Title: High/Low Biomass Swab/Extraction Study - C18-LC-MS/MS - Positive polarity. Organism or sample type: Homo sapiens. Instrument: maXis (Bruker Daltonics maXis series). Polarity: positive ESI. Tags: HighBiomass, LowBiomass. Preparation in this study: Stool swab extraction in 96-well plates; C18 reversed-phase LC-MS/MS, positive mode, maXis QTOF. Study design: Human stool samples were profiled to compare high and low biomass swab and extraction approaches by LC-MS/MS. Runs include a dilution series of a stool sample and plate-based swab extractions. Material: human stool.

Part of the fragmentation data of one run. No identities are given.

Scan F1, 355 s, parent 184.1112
BEGIN PEAKS
84.961/286;
97.965/300;
99.076/322;
101.945/379;
105.032/371;
106.033/393;
107.067/264;
118.939/322;
119.969/428;
120.982/286;
124.085/422;
141.962/543;
143.971/600;
145.002/343;
148.986/422;
158.008/314;
159.991/529;
162.004/471;
165.106/314;
180.019/422;
181.012/357;
184.112/1000
END PEAKS

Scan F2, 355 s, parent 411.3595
BEGIN PEAKS
122.104/290;
171.141/248;
173.076/202;
196.163/244;
252.227/206;
254.096/252;
272.246/256;
278.036/240;
295.201/265;
338.339/332;
341.356/256;
342.988/219;
345.212/240;
346.966/193;
348.207/256;
367.191/298;
367.352/252;
376.317/399;
376.368/244;
393.349/307;
409.352/244;
411.355/1000
END PEAKS

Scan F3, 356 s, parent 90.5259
BEGIN PEAKS
79.016/886;
87.954/123;
88.005/155;
88.023/1000
END PEAKS

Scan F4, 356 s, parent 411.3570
BEGIN PEAKS
88.988/332;
109.095/240;
123.114/227;
137.132/205;
224.121/210;
254.099/240;
279.806/262;
295.050/275;
300.106/240;
310.184/231;
312.032/223;
327.169/210;
349.330/240;
358.311/205;
368.178/332;
376.316/314;
377.339/297;
387.152/231;
389.946/275;
409.119/236;
409.393/214;
411.357/1000
END PEAKS

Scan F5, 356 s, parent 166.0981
BEGIN PEAKS
84.959/413;
88.075/367;
97.994/459;
105.030/449;
109.099/312;
121.100/395;
123.055/495;
124.086/1000;
125.072/404;
125.086/569;
125.986/936;
143.997/835;
145.014/459;
145.062/688;
148.090/468;
151.981/532;
155.103/495;
163.036/486;
166.096/899
END PEAKS

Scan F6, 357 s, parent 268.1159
BEGIN PEAKS
98.981/1000;
122.084/413;
140.899/413;
143.043/683;
155.043/394;
156.057/144;
172.098/568;
184.115/337;
186.102/538;
186.122/635;
189.036/413;
189.129/481;
197.909/519;
206.061/741;
208.081/385;
209.106/490;
212.146/702;
229.086/433;
241.046/471;
247.125/404;
263.080/135;
265.958/385
END PEAKS

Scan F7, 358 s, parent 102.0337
BEGIN PEAKS
79.019/843;
88.023/1000;
89.037/111;
91.027/130;
94.898/176;
97.031/372;
100.034/135;
102.034/152
END PEAKS

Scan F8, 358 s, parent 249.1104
BEGIN PEAKS
93.974/319;
105.067/361;
125.121/417;
136.075/403;
137.079/326;
144.182/188;
161.092/431;
174.103/278;
177.976/271;
182.073/257;
206.127/396;
209.097/368;
214.019/90;
226.158/347;
231.079/83;
232.069/417;
235.803/396;
249.109/1000
END PEAKS

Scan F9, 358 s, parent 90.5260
BEGIN PEAKS
78.894/137;
78.940/153;
79.019/676;
82.062/80;
83.039/267;
87.000/88;
88.023/1000
END PEAKS

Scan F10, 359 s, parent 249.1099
BEGIN PEAKS
123.123/487;
136.070/278;
137.074/426;
161.992/530;
170.051/435;
194.948/400;
226.024/400;
230.171/478;
249.109/1000
END PEAKS

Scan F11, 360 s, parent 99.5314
BEGIN PEAKS
79.021/177;
87.004/492;
88.005/419;
88.023/968;
89.122/153;
97.029/1000
END PEAKS

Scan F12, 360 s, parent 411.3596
BEGIN PEAKS
93.067/296;
111.119/377;
135.120/332;
155.125/246;
177.123/302;
202.928/427;
219.034/261;
222.013/286;
233.294/271;
295.092/296;
328.098/337;
331.206/246;
348.323/246;
349.336/246;
351.350/296;
376.320/457;
377.221/241;
377.326/337;
385.089/251;
389.220/246;
392.227/312;
411.358/1000
END PEAKS

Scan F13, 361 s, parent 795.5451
BEGIN PEAKS
95.082/156;
199.092/152;
215.018/159;
245.160/229;
249.120/152;
253.143/127;
277.066/187;
304.170/136;
385.027/149;
411.262/124;
420.881/133;
426.073/140;
473.172/175;
484.173/133;
565.586/136;
592.157/165;
606.099/127;
608.627/175;
649.796/206;
776.662/162;
792.550/130;
795.543/1000
END PEAKS

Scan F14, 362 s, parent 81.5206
BEGIN PEAKS
79.016/1000;
79.673/232
END PEAKS

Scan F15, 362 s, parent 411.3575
BEGIN PEAKS
217.961/483;
256.065/569;
292.257/396;
293.172/431;
296.233/526;
320.237/534;
325.775/388;
327.194/440;
333.300/448;
339.349/422;
351.189/396;
363.444/500;
371.206/414;
376.327/491;
377.322/440;
379.116/465;
386.112/517;
390.182/396;
393.349/1000;
409.268/405;
409.780/673;
411.355/1000
END PEAKS

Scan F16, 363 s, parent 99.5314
BEGIN PEAKS
79.018/461;
87.002/461;
97.028/1000
END PEAKS

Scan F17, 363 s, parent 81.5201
BEGIN PEAKS
78.744/575;
79.018/1000;
79.526/740;
80.019/835
END PEAKS

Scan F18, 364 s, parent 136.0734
BEGIN PEAKS
108.051/564;
124.052/395;
136.072/1000
END PEAKS

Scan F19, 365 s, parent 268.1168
BEGIN PEAKS
85.099/630;
98.989/554;
101.057/500;
119.084/533;
137.097/652;
145.100/457;
153.086/543;
158.894/500;
167.972/478;
170.959/598;
172.100/1000;
173.100/500;
180.953/750;
197.191/609;
215.251/565;
219.063/587;
223.050/500;
230.976/489;
238.116/533;
241.092/620;
246.147/543;
249.113/587
END PEAKS

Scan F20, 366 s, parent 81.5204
BEGIN PEAKS
79.017/1000;
79.517/242;
80.014/77
END PEAKS

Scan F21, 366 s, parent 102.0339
BEGIN PEAKS
79.017/1000;
81.894/78;
88.023/993;
89.925/138;
91.027/212;
91.999/141;
97.028/747;
97.083/63;
99.956/52;
100.033/149
END PEAKS

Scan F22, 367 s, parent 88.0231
BEGIN PEAKS
88.025/1000;
88.075/702
END PEAKS

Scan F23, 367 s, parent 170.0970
BEGIN PEAKS
83.084/224;
95.053/69;
95.086/132;
128.025/424;
129.980/105;
132.035/135;
149.183/128;
150.054/191;
151.952/56;
153.062/164;
170.097/1000
END PEAKS

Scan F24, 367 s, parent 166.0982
BEGIN PEAKS
84.960/1000;
107.055/218;
108.059/94;
108.082/366;
114.868/248;
124.086/901;
125.068/198;
125.088/267;
125.985/470;
126.006/183;
126.066/495;
126.987/248;
143.997/213;
149.093/406;
162.009/515;
163.031/292;
166.095/416
END PEAKS

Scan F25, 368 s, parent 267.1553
BEGIN PEAKS
98.987/274;
111.891/594;
172.094/443;
186.115/387;
187.119/415;
190.005/368;
194.135/538;
209.089/358;
209.143/462;
211.132/557;
212.141/660;
226.098/292;
231.176/321;
231.209/415;
242.112/264;
245.048/651;
249.143/547;
249.182/330;
258.994/311;
265.131/443;
265.186/613;
267.158/1000
END PEAKS

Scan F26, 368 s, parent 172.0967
BEGIN PEAKS
84.958/746;
87.045/1000;
89.058/702;
114.093/642;
115.092/687;
131.930/791;
132.078/522;
145.000/761;
146.009/75;
149.938/746
END PEAKS

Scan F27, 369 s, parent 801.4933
BEGIN PEAKS
117.073/150;
133.083/148;
155.085/132;
173.100/137;
215.094/153;
225.979/145;
231.167/202;
258.188/218;
264.976/161;
273.043/184;
375.231/153;
436.108/150;
451.930/137;
463.937/142;
482.167/140;
515.149/142;
516.152/148;
527.834/215;
605.585/137;
702.649/155;
797.541/161;
801.489/1000
END PEAKS

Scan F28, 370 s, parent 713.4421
BEGIN PEAKS
107.970/260;
172.094/375;
186.084/245;
243.116/312;
269.099/339;
287.019/370;
296.196/250;
339.078/260;
347.158/214;
353.148/214;
371.727/339;
438.898/292;
466.982/229;
506.978/255;
507.265/245;
537.982/234;
579.142/234;
583.120/229;
607.122/240;
619.109/234;
684.991/302;
713.443/1000
END PEAKS

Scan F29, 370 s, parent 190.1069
BEGIN PEAKS
87.047/497;
105.964/226;
110.005/220;
130.087/667;
149.069/365;
158.043/321;
167.954/384;
167.979/629;
173.079/390;
176.808/277;
177.006/333;
178.159/226;
178.780/107;
178.913/101;
190.111/1000
END PEAKS

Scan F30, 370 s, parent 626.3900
BEGIN PEAKS
123.119/155;
123.943/139;
172.092/182;
233.080/152;
245.097/166;
265.245/145;
270.984/196;
281.138/186;
287.117/149;
328.224/155;
355.048/172;
419.401/236;
420.245/243;
519.984/216;
523.991/179;
534.217/149;
539.154/155;
541.011/149;
544.161/145;
608.323/216;
624.260/159;
626.392/1000
END PEAKS
